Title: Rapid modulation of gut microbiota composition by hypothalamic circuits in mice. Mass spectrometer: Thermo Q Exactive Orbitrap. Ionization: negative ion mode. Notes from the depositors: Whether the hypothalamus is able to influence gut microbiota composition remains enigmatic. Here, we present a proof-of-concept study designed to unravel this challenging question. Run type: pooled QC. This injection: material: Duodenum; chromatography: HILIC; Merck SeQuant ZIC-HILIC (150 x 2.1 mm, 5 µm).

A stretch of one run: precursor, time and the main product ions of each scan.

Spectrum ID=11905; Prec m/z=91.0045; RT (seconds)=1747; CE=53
63.9058 = 99.6%
67.8843 = 99.0%
79.7767 = 100.0%

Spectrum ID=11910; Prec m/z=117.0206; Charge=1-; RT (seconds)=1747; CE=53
73.0297 = 100.0%
84.0348 = 13.7%
91.0151 = 14.7%
99.9269 = 65.4%
100.9068 = 15.1%
117.0207 = 25.4%

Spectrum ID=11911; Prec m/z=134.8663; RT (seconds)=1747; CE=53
65.0146 = 34.2%
91.9931 = 15.4%
92.0264 = 79.0%
134.8668 = 100.0%

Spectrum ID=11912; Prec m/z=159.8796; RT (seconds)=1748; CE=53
61.9884 = 100.0%
67.9636 = 24.5%
74.1819 = 23.8%
85.1014 = 25.5%
92.2203 = 32.8%
107.8401 = 25.8%

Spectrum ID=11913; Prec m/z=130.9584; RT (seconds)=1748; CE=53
54.0825 = 66.0%
55.9229 = 69.9%
74.8756 = 82.4%
91.9911 = 100.0%
119.8539 = 93.1%

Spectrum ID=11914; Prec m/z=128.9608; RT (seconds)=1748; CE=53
66.4068 = 14.5%
80.3708 = 13.1%
84.9437 = 100.0%
88.9830 = 16.0%
102.3708 = 15.3%

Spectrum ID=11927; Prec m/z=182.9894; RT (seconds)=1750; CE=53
68.9959 = 100.0%
112.9872 = 28.0%

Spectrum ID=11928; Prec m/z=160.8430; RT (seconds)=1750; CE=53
61.3092 = 5.1%
70.2707 = 5.2%
97.0300 = 5.6%
116.6300 = 6.6%
129.5030 = 6.4%
133.2729 = 5.9%
141.9983 = 6.0%
160.8435 = 100.0%

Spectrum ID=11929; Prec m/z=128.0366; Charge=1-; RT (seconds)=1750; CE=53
52.9161 = 6.0%
71.9255 = 6.8%
87.0876 = 6.8%
102.0051 = 7.4%
122.0283 = 6.8%
128.0367 = 100.0%

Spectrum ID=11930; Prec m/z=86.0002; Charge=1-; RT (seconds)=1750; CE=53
56.4438 = 5.9%
78.5220 = 6.7%
81.5378 = 7.0%
86.0002 = 100.0%

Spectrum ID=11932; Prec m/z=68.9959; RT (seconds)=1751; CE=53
50.8092 = 70.6%
51.4355 = 74.2%
63.4100 = 100.0%

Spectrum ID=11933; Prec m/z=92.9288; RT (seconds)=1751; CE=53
55.0322 = 24.5%
64.0069 = 38.7%
65.0145 = 46.4%
65.9983 = 26.6%
86.0923 = 26.5%
92.9289 = 100.0%

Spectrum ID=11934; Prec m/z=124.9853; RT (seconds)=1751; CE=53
56.0630 = 3.1%
61.9883 = 100.0%
91.9916 = 4.1%
96.9610 = 4.5%
99.0958 = 3.7%

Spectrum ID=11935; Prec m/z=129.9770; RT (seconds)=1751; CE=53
61.9883 = 100.0%
97.8725 = 5.6%
112.2440 = 5.8%
112.8884 = 5.9%
117.7691 = 5.9%

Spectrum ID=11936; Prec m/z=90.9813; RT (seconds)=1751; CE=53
55.1610 = 87.9%
61.1488 = 83.5%
72.6580 = 97.8%
72.8329 = 100.0%

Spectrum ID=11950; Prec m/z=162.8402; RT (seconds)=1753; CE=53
61.9883 = 100.0%
71.1807 = 2.6%
100.5834 = 3.2%
149.7950 = 3.0%
162.8405 = 50.5%

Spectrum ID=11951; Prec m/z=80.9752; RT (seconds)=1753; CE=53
58.1544 = 73.1%
78.4114 = 100.0%

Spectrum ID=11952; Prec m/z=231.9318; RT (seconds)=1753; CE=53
53.9048 = 2.4%
61.9883 = 100.0%
65.9930 = 2.7%
99.9272 = 11.0%

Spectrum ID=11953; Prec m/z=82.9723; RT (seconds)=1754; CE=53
83.0256 = 100.0%

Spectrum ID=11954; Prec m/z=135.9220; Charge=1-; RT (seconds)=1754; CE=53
50.9930 = 6.1%
61.9883 = 100.0%
63.8792 = 6.7%
79.3582 = 8.4%
126.5825 = 7.3%

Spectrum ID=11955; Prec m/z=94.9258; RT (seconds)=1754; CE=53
51.1594 = 28.7%
53.4786 = 33.3%
54.1408 = 44.1%
55.8677 = 32.7%
68.5177 = 34.2%
83.6110 = 35.7%
91.9883 = 48.9%
91.9931 = 54.8%
94.9263 = 100.0%

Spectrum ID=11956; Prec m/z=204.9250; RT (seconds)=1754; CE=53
61.9883 = 100.0%
85.0055 = 4.9%
90.0955 = 5.6%
91.9911 = 8.7%
93.9635 = 5.4%

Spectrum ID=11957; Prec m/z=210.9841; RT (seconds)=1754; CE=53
69.9359 = 72.4%
97.3805 = 81.7%
122.1844 = 78.3%
129.1588 = 80.6%
147.6646 = 87.2%
154.1798 = 88.8%
158.4227 = 96.0%
201.7354 = 88.1%
209.4173 = 100.0%

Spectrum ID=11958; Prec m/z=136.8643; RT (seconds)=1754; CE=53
65.9985 = 84.9%
84.9356 = 43.6%
119.8458 = 48.5%
133.1367 = 52.0%
136.8643 = 100.0%

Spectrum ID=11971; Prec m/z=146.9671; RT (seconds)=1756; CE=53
61.9883 = 100.0%

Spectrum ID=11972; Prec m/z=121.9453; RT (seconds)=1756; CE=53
54.1185 = 2.2%
61.9883 = 100.0%
103.2370 = 2.7%

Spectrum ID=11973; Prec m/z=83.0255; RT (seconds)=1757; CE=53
50.1192 = 9.6%
57.1606 = 9.7%
68.7522 = 11.0%
83.0256 = 100.0%

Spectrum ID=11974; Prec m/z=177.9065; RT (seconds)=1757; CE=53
53.4359 = 10.1%
53.8305 = 9.9%
61.9884 = 100.0%
65.5513 = 10.1%
73.4119 = 12.1%
91.9923 = 23.0%
94.4680 = 12.6%
96.2431 = 12.2%
97.5461 = 10.9%
102.4909 = 11.3%
128.5562 = 11.5%
131.9851 = 12.4%

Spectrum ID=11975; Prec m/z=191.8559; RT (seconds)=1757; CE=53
61.9883 = 100.0%
101.9037 = 20.3%
145.8635 = 56.7%
166.1455 = 24.0%

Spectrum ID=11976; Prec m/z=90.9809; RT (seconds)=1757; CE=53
52.0138 = 79.2%
60.9181 = 84.1%
64.3882 = 100.0%
66.8526 = 92.3%
70.1122 = 87.5%
86.6016 = 90.6%

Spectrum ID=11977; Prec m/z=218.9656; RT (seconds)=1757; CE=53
61.9884 = 59.7%
68.9959 = 100.0%
133.1665 = 17.1%
154.9488 = 26.8%
184.1290 = 20.0%

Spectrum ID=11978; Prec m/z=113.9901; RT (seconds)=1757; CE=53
50.3919 = 32.9%
51.8547 = 31.6%
52.4072 = 32.6%
68.7896 = 35.1%
68.9958 = 39.3%
69.9992 = 100.0%
77.7268 = 35.2%
91.9910 = 80.0%
108.3893 = 43.6%

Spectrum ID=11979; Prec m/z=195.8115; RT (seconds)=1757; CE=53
61.9885 = 77.1%
65.8919 = 37.4%
68.6322 = 38.8%
72.3469 = 39.2%
147.6120 = 41.1%
160.8435 = 100.0%

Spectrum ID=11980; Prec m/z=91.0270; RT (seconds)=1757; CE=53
53.7073 = 92.0%
55.3643 = 89.6%
59.8471 = 80.9%
64.7606 = 100.0%
73.9208 = 89.0%

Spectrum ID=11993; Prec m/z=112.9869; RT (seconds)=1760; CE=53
68.9958 = 100.0%
112.9870 = 3.6%

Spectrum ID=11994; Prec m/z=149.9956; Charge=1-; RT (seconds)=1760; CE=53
88.4860 = 19.4%
106.0059 = 48.2%
149.9959 = 100.0%

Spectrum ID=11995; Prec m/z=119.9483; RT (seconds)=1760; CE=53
61.9884 = 100.0%

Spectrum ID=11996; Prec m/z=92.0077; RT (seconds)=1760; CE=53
51.9646 = 96.1%
61.0840 = 100.0%
65.4155 = 97.0%

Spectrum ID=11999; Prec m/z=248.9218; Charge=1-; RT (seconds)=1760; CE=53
50.9778 = 12.5%
61.9883 = 28.6%
82.9471 = 11.4%
84.9097 = 10.4%
99.9269 = 100.0%
123.0057 = 13.4%
151.0898 = 14.2%
157.1459 = 18.0%

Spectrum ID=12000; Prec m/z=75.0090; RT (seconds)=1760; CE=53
50.0133 = 18.6%
52.0893 = 20.0%
72.0779 = 20.2%
75.0091 = 100.0%

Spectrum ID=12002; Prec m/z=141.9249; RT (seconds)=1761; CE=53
91.9904 = 62.8%
99.9269 = 100.0%
109.9354 = 80.7%
120.1527 = 44.0%

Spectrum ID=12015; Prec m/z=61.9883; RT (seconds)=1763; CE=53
61.9883 = 100.0%

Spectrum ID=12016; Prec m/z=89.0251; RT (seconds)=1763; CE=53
50.8958 = 4.1%
58.1545 = 4.8%
85.5314 = 4.6%
87.0114 = 4.8%
89.0251 = 100.0%

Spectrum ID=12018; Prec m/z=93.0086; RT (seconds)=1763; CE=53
65.0146 = 95.6%
65.9988 = 40.0%
93.0104 = 100.0%

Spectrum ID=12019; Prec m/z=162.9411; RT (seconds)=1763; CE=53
61.9884 = 100.0%
73.1063 = 2.7%
91.9895 = 4.6%

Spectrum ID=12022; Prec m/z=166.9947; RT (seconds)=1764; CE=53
50.8288 = 18.0%
50.9573 = 17.1%
52.9246 = 20.2%
54.3224 = 17.6%
57.3522 = 20.3%
68.9962 = 100.0%
74.1152 = 22.1%
99.3897 = 21.2%
164.6956 = 25.8%

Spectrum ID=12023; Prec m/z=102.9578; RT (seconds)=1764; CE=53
53.1558 = 47.1%
58.6264 = 53.7%
61.9885 = 100.0%
65.4679 = 51.3%
77.9223 = 47.5%
81.0897 = 48.5%
81.4573 = 50.3%
86.6973 = 64.3%

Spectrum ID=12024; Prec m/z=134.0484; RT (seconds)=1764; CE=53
58.6301 = 28.5%
69.2987 = 27.4%
75.2615 = 27.8%
98.7141 = 25.3%
107.0378 = 44.7%
108.2595 = 32.6%
113.7820 = 26.5%
134.0487 = 100.0%

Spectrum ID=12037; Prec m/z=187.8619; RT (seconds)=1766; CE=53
61.9883 = 100.0%
72.0035 = 3.6%
87.1045 = 3.3%
91.9921 = 5.7%
102.9081 = 3.3%
141.8695 = 45.7%
159.8803 = 25.0%
187.8632 = 5.3%

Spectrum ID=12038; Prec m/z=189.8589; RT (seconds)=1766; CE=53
61.9883 = 100.0%
77.0121 = 4.4%
143.8665 = 46.1%
161.8771 = 35.7%

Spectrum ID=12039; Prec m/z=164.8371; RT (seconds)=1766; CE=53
61.9885 = 76.7%
74.8804 = 29.6%
91.0544 = 26.4%
141.9724 = 26.6%
164.8379 = 100.0%

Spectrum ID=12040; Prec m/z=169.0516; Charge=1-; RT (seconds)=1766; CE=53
67.0190 = 44.7%
83.0143 = 100.0%
85.0302 = 61.4%
161.9287 = 56.1%
169.0519 = 72.9%

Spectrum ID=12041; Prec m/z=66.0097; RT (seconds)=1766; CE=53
66.0098 = 100.0%

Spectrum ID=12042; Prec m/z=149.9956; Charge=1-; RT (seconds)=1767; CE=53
60.0622 = 46.8%
91.9894 = 70.3%
91.9947 = 100.0%
116.1008 = 68.4%

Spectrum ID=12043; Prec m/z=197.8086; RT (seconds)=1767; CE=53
61.9885 = 100.0%
63.8330 = 28.5%
88.5949 = 28.2%
144.1316 = 33.1%
162.8407 = 82.9%

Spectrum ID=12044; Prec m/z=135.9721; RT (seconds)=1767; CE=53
61.9883 = 100.0%
87.0966 = 7.2%
91.9920 = 16.0%
135.9721 = 17.8%

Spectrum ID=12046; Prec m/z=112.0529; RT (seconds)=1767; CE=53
53.2624 = 24.4%
69.5421 = 28.0%
94.4553 = 29.5%
112.0536 = 100.0%

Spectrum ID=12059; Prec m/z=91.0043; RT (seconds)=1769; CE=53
52.7042 = 91.9%
55.7623 = 98.5%
64.2226 = 100.0%

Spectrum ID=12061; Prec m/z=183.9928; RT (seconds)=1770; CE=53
68.9959 = 100.0%
69.9992 = 48.7%
112.9872 = 10.3%
113.9905 = 22.4%
147.8625 = 3.3%

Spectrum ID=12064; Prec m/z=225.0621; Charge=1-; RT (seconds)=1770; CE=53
51.0286 = 82.4%
61.9884 = 80.7%
118.9299 = 79.5%
168.1570 = 92.3%
172.1388 = 100.0%
